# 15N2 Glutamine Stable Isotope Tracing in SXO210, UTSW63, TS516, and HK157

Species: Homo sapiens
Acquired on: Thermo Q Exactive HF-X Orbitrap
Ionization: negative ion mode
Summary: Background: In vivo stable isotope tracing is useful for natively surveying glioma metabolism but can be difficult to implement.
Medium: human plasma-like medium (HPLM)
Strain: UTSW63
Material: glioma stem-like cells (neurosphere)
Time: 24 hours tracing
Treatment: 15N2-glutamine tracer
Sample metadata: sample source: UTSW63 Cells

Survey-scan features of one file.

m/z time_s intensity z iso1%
215.032 689 9.7e5 - -
94.980 697 1.8e6 - -
194.906 698 7.0e6 - -
165.019 699 1.0e6 - -
116.928 700 5.3e6 - -
179.014 700 1.0e6 - -
73.029 702 1.6e6 - -
212.021 707 2.5e6 - -
73.029 707 1.5e6 - -
194.906 709 6.7e6 - -
172.958 709 2.5e6 - -
94.981 710 1.4e6 - -
168.989 711 3.0e6 - -
116.928 714 7.2e6 - -
141.017 714 3.3e6 - -
195.905 716 1.4e6 - -
212.021 717 2.5e6 - -
73.029 719 1.6e6 - -
168.989 721 3.3e6 - -
116.928 723 1.2e7 - -
117.928 723 1.3e6 1 6
272.883 724 2.0e6 - -
195.905 724 2.0e6 1 8
194.906 726 1.3e7 - -
119.035 726 3.1e6 - -
195.905 727 2.1e6 - -
119.035 730 3.4e6 - -
73.029 730 1.5e6 - -
212.021 731 2.3e6 - -
172.958 731 1.9e6 - -
101.061 732 2.1e6 - -
155.002 733 2.5e6 - -
73.029 733 1.6e6 - -
73.029 738 1.6e6 - -
168.989 739 3.3e6 - -
94.981 739 1.3e6 - -
137.003 740 9.4e5 - -
165.019 741 9.2e5 - -
101.061 742 2.0e6 - -
73.029 742 1.6e6 - -
172.958 746 2.2e6 - -
101.061 750 1.9e6 - -
179.014 751 1.8e6 - -
73.029 751 1.7e6 - -
172.958 752 2.2e6 - -
137.003 752 1.1e6 - -
119.035 754 2.9e6 - -
73.029 754 1.6e6 - -
101.061 755 1.8e6 - -
94.980 755 1.6e6 - -
165.019 755 9.4e5 - -
194.906 759 6.0e6 - -
212.021 759 2.2e6 - -
165.019 759 1.1e6 - -
168.989 760 3.1e6 - -
191.019 760 3.0e6 1 6
73.029 760 1.6e6 - -
320.062 761 4.8e6 1 11
302.051 761 2.9e6 1 11
240.051 761 1.1e6 1 10
119.035 762 3.0e6 - -
73.029 762 1.4e6 - -
168.989 765 2.7e6 - -
221.024 765 1.2e6 - -
172.958 767 2.0e6 - -
73.029 771 1.6e6 - -
172.958 774 2.3e6 - -
137.003 774 1.2e6 - -
168.989 780 2.8e6 - -
221.024 781 1.3e6 - -
119.035 782 3.0e6 - -
212.021 782 1.9e6 - -
73.029 782 1.6e6 - -
165.019 783 1.1e6 - -
73.029 787 1.6e6 - -
221.024 789 1.3e6 - -
137.003 795 1.3e6 - -
73.029 796 1.5e6 - -
194.906 802 2.8e6 - -
168.989 803 2.7e6 - -
194.906 807 2.7e6 - -
165.019 807 9.5e5 - -
137.003 808 1.4e6 - -
191.019 808 1.0e6 - -
119.035 809 3.4e6 - -
73.029 809 1.6e6 - -
172.958 815 2.2e6 - -
73.029 816 1.5e6 - -
221.024 816 1.4e6 - -
172.958 822 2.4e6 - -
137.003 822 1.5e6 - -
165.019 822 1.0e6 - -
191.019 823 1.1e6 - -
101.061 824 1.9e6 - -
179.014 825 2.6e6 - -
172.958 825 2.2e6 - -
194.906 828 2.4e6 1 1
194.906 834 2.3e6 - -
94.980 835 1.4e6 - -
191.019 835 1.2e6 - -
